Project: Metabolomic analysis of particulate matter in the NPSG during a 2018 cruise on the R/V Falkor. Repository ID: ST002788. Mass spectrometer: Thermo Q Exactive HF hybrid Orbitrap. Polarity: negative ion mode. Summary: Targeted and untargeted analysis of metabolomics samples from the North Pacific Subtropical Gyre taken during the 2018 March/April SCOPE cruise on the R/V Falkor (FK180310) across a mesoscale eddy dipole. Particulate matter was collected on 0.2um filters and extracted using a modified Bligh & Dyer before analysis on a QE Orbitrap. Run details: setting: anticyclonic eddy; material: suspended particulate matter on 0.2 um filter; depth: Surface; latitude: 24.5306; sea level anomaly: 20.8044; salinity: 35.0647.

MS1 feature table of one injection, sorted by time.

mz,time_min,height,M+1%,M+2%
319.140,1.90,1.2e5,-,-
158.007,1.90,1.2e5,-,-
211.097,1.90,9.4e4,-,-
305.125,1.91,2.3e5,-,-
383.097,1.91,1.6e5,-,-
225.113,1.91,1.4e5,-,-
336.328,1.91,1.4e5,-,-
207.012,1.93,3.0e5,-,-
185.027,1.93,1.5e5,-,-
329.161,1.93,1.3e5,-,-
331.140,1.93,1.3e5,-,-
166.050,1.93,1.3e5,-,-
114.935,1.94,4.0e5,-,-
228.160,1.94,2.2e5,-,-
160.911,1.94,1.6e5,-,-
239.140,1.94,1.4e5,-,-
60.870,1.96,5.3e5,-,-
277.166,1.96,1.6e5,-,-
84.008,1.96,1.6e5,-,-
405.213,1.96,1.5e5,-,-
158.911,1.96,1.5e5,-,-
199.134,1.96,1.3e5,-,-
176.843,1.96,1.2e5,-,-
120.056,1.97,4.0e5,-,-
191.092,1.97,1.4e5,-,-
260.122,1.97,1.2e5,-,-
164.082,1.97,7.7e4,-,-
171.102,1.99,3.8e5,-,-
61.018,1.99,3.2e5,-,-
99.044,1.99,3.0e5,-,-
307.140,1.99,2.3e5,-,-
199.097,1.99,1.9e5,-,-
349.187,1.99,1.6e5,-,-
189.113,1.99,1.5e5,-,-
345.156,1.99,1.4e5,-,-
231.124,1.99,1.1e5,-,-
198.078,1.99,1.1e5,-,-
365.182,2.00,1.0e5,-,-
205.159,2.00,9.7e4,-,-
229.072,2.00,9.5e4,-,-
287.151,2.00,9.2e4,-,-
185.081,2.02,6.0e5,-,-
215.092,2.02,5.9e5,-,-
187.097,2.02,3.5e5,-,-
229.108,2.02,2.4e5,-,-
241.108,2.02,2.1e5,-,-
60.974,2.02,1.7e5,-,-
235.082,2.02,1.7e5,-,-
293.125,2.02,1.4e5,-,-
163.076,2.02,1.1e5,-,-
167.071,2.02,9.8e4,-,-
96.056,2.02,9.6e4,-,-
87.008,2.04,5.5e5,-,-
291.145,2.04,5.5e5,-,-
114.935,2.04,3.9e5,-,-
237.124,2.04,3.3e5,-,-
303.145,2.04,2.5e5,-,-
173.118,2.04,1.7e5,-,-
123.044,2.04,1.6e5,-,-
243.160,2.04,1.5e5,-,-
293.161,2.04,1.3e5,-,-
199.007,2.04,1.2e5,-,-
219.124,2.05,5.3e5,-,-
245.103,2.05,4.7e5,-,-
201.076,2.05,4.4e5,-,-
335.172,2.05,3.9e5,-,-
275.114,2.05,3.3e5,-,-
261.135,2.05,2.7e5,-,-
247.119,2.05,2.5e5,-,-
157.086,2.05,2.3e5,-,-
301.166,2.05,2.0e5,-,-
243.087,2.05,1.8e5,-,-
227.092,2.05,1.5e5,-,-
197.082,2.05,7.2e4,-,-
231.087,2.07,4.9e5,-,-
217.108,2.07,3.5e5,-,-
275.150,2.07,2.0e5,-,-
287.114,2.07,1.9e5,-,-
199.061,2.07,1.6e5,-,-
61.010,2.07,1.4e5,-,-
131.070,2.07,1.3e5,-,-
157.015,2.07,1.3e5,-,-
125.060,2.07,1.2e5,-,-
210.059,2.07,9.8e4,-,-
143.034,2.07,8.3e4,-,-
203.092,2.08,6.2e5,-,-
129.055,2.08,4.7e5,-,-
233.103,2.08,3.9e5,-,-
97.065,2.08,3.9e5,-,-
235.119,2.08,3.8e5,-,-
273.098,2.08,2.3e5,-,-
301.130,2.08,1.6e5,-,-
261.098,2.08,1.6e5,-,-
60.974,2.10,1.9e5,-,-
560.876,2.10,1.6e5,-,-
117.055,2.10,1.2e5,-,-
249.098,2.10,1.2e5,-,-
247.082,2.10,1.2e5,-,-
127.075,2.10,9.4e4,-,-
61.017,2.11,6.7e5,-,-
111.044,2.13,1.2e5,-,-
118.040,2.14,3.6e5,-,-
157.051,2.14,3.1e5,-,-
144.056,2.14,1.8e5,-,-
257.140,2.14,1.6e5,-,-
65.013,2.16,5.0e5,-,-
92.024,2.16,4.9e5,-,-
148.051,2.16,4.8e5,-,-
134.035,2.16,4.2e5,-,-
163.062,2.16,3.8e5,-,-
136.051,2.16,3.4e5,-,-
133.051,2.16,3.2e5,-,-
147.066,2.16,3.0e5,-,-
111.055,2.16,3.0e5,-,-
150.066,2.16,2.8e5,-,-
107.024,2.16,2.8e5,-,-
124.051,2.16,2.5e5,-,-
138.066,2.16,2.4e5,-,-
122.035,2.16,2.3e5,-,-
162.066,2.16,2.2e5,-,-
95.024,2.16,1.8e5,-,-
99.019,2.16,1.8e5,-,-
114.019,2.16,1.8e5,-,-
100.039,2.16,1.4e5,-,-
93.008,2.16,1.3e5,-,-
220.178,2.16,8.3e4,-,-
227.382,2.17,2.2e5,-,-
101.060,2.19,3.3e5,-,-
80.011,2.19,1.5e5,-,-
148.961,2.19,1.1e5,-,-
82.029,2.21,4.4e5,-,-
65.997,2.21,3.1e5,-,-
125.035,2.21,1.3e5,-,-
139.075,2.21,1.1e5,-,-
143.070,2.22,3.9e5,-,-
73.028,2.22,3.4e5,-,-
190.974,2.22,8.0e4,-,-
75.993,2.24,2.9e5,-,-
165.019,2.24,2.1e5,-,-
172.976,2.24,1.6e5,-,-
206.075,2.24,9.5e4,-,-
61.002,2.25,3.5e5,-,-
180.033,2.27,1.4e5,-,-
158.911,2.27,1.0e5,-,-
146.024,2.27,8.9e4,-,-
90.970,2.28,5.8e5,-,-
301.166,2.28,1.0e5,-,-
238.949,2.28,8.8e4,-,-
161.081,2.30,6.6e5,-,-
173.045,2.30,6.1e5,-,-
186.078,2.30,2.4e5,-,-
74.990,2.31,1.9e5,-,-
213.073,2.31,1.1e5,-,-
99.044,2.33,3.0e5,-,-
151.039,2.33,1.0e5,-,-
96.056,2.34,1.3e5,-,-
80.916,2.36,1.8e5,-,-
60.016,2.37,1.2e5,-,-
329.161,2.39,1.1e5,-,-
122.060,2.40,8.5e4,-,-
114.935,2.42,4.9e5,-,-
209.045,2.42,1.4e5,-,-
163.076,2.42,8.0e4,-,-
123.080,2.42,7.3e4,-,-
157.086,2.43,1.4e5,-,-
169.008,2.43,9.6e4,-,-
227.378,2.45,2.0e5,-,-
78.918,2.45,1.4e5,-,-
283.119,2.45,9.7e4,-,-
125.035,2.47,3.1e5,-,-
65.013,2.47,2.2e5,-,-
114.019,2.47,2.1e5,-,-
138.066,2.47,1.7e5,-,-
217.072,2.47,1.4e5,-,-
227.201,2.47,1.3e5,-,-
99.019,2.47,1.3e5,-,-
203.056,2.47,8.4e4,-,-
130.040,2.48,5.0e5,-,-
131.035,2.48,4.1e5,-,-
345.156,2.48,1.2e5,-,-
200.173,2.48,1.2e5,-,-
299.114,2.50,1.0e5,-,-
120.056,2.51,5.5e5,-,-
148.051,2.51,4.2e5,-,-
171.067,2.51,4.1e5,-,-
121.051,2.51,3.8e5,-,-
157.051,2.51,3.7e5,-,-
168.004,2.51,2.1e5,-,-
122.035,2.51,1.6e5,-,-
121.040,2.51,1.2e5,-,-
156.942,2.51,8.1e4,-,-
336.328,2.53,1.4e5,-,-
191.092,2.53,1.2e5,-,-
375.166,2.53,7.9e4,-,-
311.169,2.54,1.2e5,-,-
122.966,2.54,1.1e5,-,-
215.129,2.54,9.4e4,-,-
114.935,2.57,5.1e5,-,-
61.036,2.57,1.8e5,-,-
260.122,2.57,1.0e5,-,-
96.984,2.57,8.6e4,-,-
403.198,2.57,8.0e4,-,-
75.008,2.59,2.0e5,-,-
122.035,2.59,1.7e5,-,-
111.044,2.59,1.3e5,-,-
239.140,2.59,8.9e4,-,-
60.870,2.62,4.9e5,-,-
389.183,2.62,1.2e5,-,-
213.113,2.62,8.0e4,-,-
103.039,2.63,1.3e5,-,-
285.135,2.63,1.3e5,-,-
121.028,2.65,2.7e5,-,-
290.133,2.65,1.4e5,-,-
259.083,2.65,8.7e4,-,-
299.150,2.66,1.5e5,-,-
319.140,2.68,1.4e5,-,-
247.082,2.68,1.2e5,-,-
117.055,2.68,1.2e5,-,-
277.166,2.68,1.2e5,-,-
389.218,2.68,8.1e4,-,-
92.024,2.69,5.7e5,-,-
133.051,2.69,3.8e5,-,-
163.062,2.69,3.5e5,-,-
150.066,2.69,3.3e5,-,-
110.035,2.69,3.3e5,-,-
175.061,2.69,2.7e5,-,-
186.078,2.69,2.5e5,-,-
99.019,2.69,1.9e5,-,-
146.071,2.69,1.7e5,-,-
329.161,2.69,1.4e5,-,-
116.024,2.69,1.3e5,-,-
203.056,2.69,1.1e5,-,-
164.082,2.69,8.1e4,-,-
82.040,2.71,5.3e5,-,-
68.013,2.71,4.8e5,-,-
123.055,2.71,4.0e5,-,-
105.045,2.71,4.0e5,-,-
138.066,2.71,2.4e5,-,-
107.024,2.71,2.1e5,-,-
235.082,2.71,1.7e5,-,-
363.167,2.71,1.7e5,-,-
157.015,2.71,1.3e5,-,-
198.078,2.71,1.1e5,-,-
100.039,2.71,1.1e5,-,-
82.029,2.73,4.4e5,-,-
111.055,2.73,4.3e5,-,-
65.997,2.73,4.2e5,-,-
81.045,2.73,3.7e5,-,-
136.051,2.73,3.7e5,-,-
61.998,2.73,2.3e5,-,-
256.236,2.73,2.3e5,-,-
147.067,2.73,2.3e5,-,-
95.024,2.73,2.3e5,-,-
122.035,2.73,2.0e5,-,-
114.019,2.73,1.9e5,-,-
134.071,2.73,1.4e5,-,-
200.173,2.73,1.2e5,-,-
151.039,2.74,1.1e5,-,-
96.959,2.76,3.8e5,-,-
80.011,2.76,1.5e5,-,-
137.035,2.76,1.4e5,-,-
249.098,2.76,1.1e5,-,-
205.108,2.76,7.0e4,-,-
359.172,2.77,1.2e5,-,-
61.027,2.79,3.0e5,-,-
127.075,2.79,1.1e5,-,-
103.039,2.79,1.0e5,-,-
121.065,2.79,9.7e4,-,-
60.870,2.80,6.5e5,-,-
61.017,2.80,4.8e5,-,-
349.187,2.80,1.6e5,-,-
227.201,2.80,1.2e5,-,-
278.133,2.82,1.8e5,-,-
331.177,2.82,1.7e5,-,-
182.012,2.82,1.2e5,-,-
89.023,2.82,1.0e5,-,-
261.135,2.83,1.4e5,-,-
311.169,2.83,1.2e5,-,-
217.072,2.85,1.1e5,-,-
336.328,2.86,2.0e5,-,-
60.974,2.86,1.6e5,-,-
405.213,2.86,1.4e5,-,-
117.091,2.86,1.2e5,-,-
215.074,2.86,9.5e4,-,-
117.928,2.86,8.8e4,-,-
140.009,2.86,8.0e4,-,-
60.967,2.88,6.5e5,-,-
114.935,2.88,5.3e5,-,-
189.113,2.88,1.2e5,-,-
299.114,2.88,1.1e5,-,-
290.133,2.88,1.1e5,-,-
227.374,2.89,2.1e5,-,-
287.114,2.89,1.7e5,-,-
213.073,2.89,1.2e5,-,-
122.967,2.89,1.0e5,-,-
186.113,2.91,2.7e5,-,-
301.166,2.91,1.7e5,-,-
85.998,2.91,1.2e5,-,-
345.156,2.91,1.1e5,-,-
213.149,2.92,5.5e5,-,-
293.125,2.92,1.1e5,-,-
120.056,2.94,4.7e5,-,-
92.024,2.94,4.3e5,-,-
121.051,2.94,4.2e5,-,-
130.040,2.94,3.9e5,-,-
105.045,2.94,3.8e5,-,-
136.051,2.94,3.5e5,-,-
118.040,2.94,3.5e5,-,-
148.051,2.94,3.4e5,-,-
329.161,2.94,1.6e5,-,-
138.066,2.94,1.5e5,-,-
96.056,2.94,1.3e5,-,-
169.086,2.94,1.0e5,-,-
185.118,2.94,7.8e4,-,-
227.201,2.95,1.3e5,-,-
61.010,2.97,1.6e5,-,-
123.901,2.99,1.6e5,-,-
105.935,2.99,1.3e5,-,-
60.975,2.99,1.3e5,-,-
203.056,2.99,8.4e4,-,-
60.870,3.00,3.7e5,-,-
83.049,3.00,1.2e5,-,-
89.023,3.00,1.1e5,-,-
389.182,3.00,1.0e5,-,-
199.134,3.02,1.6e5,-,-
560.876,3.02,1.4e5,-,-
225.113,3.02,1.3e5,-,-
331.141,3.02,1.3e5,-,-
283.119,3.02,1.1e5,-,-
239.140,3.02,1.0e5,-,-
133.991,3.03,1.7e5,-,-
172.976,3.03,9.7e4,-,-
199.061,3.03,8.8e4,-,-
114.935,3.05,6.3e5,-,-
60.869,3.05,5.2e5,-,-
339.904,3.06,3.7e5,-,-
393.213,3.06,1.0e5,-,-
137.035,3.08,5.8e5,-,-
61.027,3.08,3.0e5,-,-
126.904,3.08,2.6e5,-,-
127.075,3.08,1.1e5,-,-
157.015,3.08,1.0e5,-,-
363.166,3.08,1.0e5,-,-
205.159,3.08,8.8e4,-,-
119.034,3.09,1.4e5,-,-
78.918,3.09,1.1e5,-,-
117.928,3.09,8.6e4,-,-
150.066,3.11,2.5e5,-,-
68.013,3.11,2.2e5,-,-
138.066,3.11,1.9e5,-,-
157.086,3.11,1.5e5,-,-
96.056,3.11,1.3e5,-,-
349.187,3.11,1.1e5,-,-
361.187,3.11,1.0e5,-,-
196.910,3.12,4.5e5,-,-
82.040,3.12,4.2e5,-,-
92.024,3.12,4.2e5,-,-
93.045,3.12,3.2e5,-,-
65.997,3.12,2.6e5,-,-
198.923,3.12,2.2e5,-,-
133.051,3.12,2.1e5,-,-
186.078,3.12,1.9e5,-,-
124.051,3.12,1.3e5,-,-
60.870,3.14,5.6e5,-,-
111.019,3.14,1.6e5,-,-
132.056,3.15,6.6e5,-,-
131.035,3.15,2.5e5,-,-
345.156,3.18,1.3e5,-,-
156.943,3.18,7.5e4,-,-
61.009,3.20,1.6e5,-,-
285.135,3.20,1.3e5,-,-
245.140,3.21,1.8e5,-,-
287.150,3.21,1.1e5,-,-
60.870,3.23,5.3e5,-,-
373.187,3.23,1.6e5,-,-
185.045,3.23,8.5e4,-,-
115.025,3.24,6.6e5,-,-
61.003,3.24,2.1e5,-,-
261.097,3.24,2.0e5,-,-
169.069,3.24,1.4e5,-,-
117.091,3.24,8.7e4,-,-
205.108,3.26,1.3e5,-,-
61.027,3.28,3.4e5,-,-
60.974,3.31,1.7e5,-,-
200.173,3.31,1.2e5,-,-
60.981,3.32,5.2e5,-,-
227.376,3.32,1.9e5,-,-
301.130,3.32,1.7e5,-,-
61.009,3.32,1.6e5,-,-
331.140,3.32,1.5e5,-,-
249.098,3.32,1.4e5,-,-
101.034,3.32,1.4e5,-,-
290.133,3.32,1.3e5,-,-
231.124,3.32,1.3e5,-,-
127.075,3.32,1.1e5,-,-
213.113,3.32,7.9e4,-,-
60.967,3.34,6.3e5,-,-
215.165,3.34,1.6e5,-,-
213.073,3.34,9.6e4,-,-
60.870,3.35,5.4e5,-,-
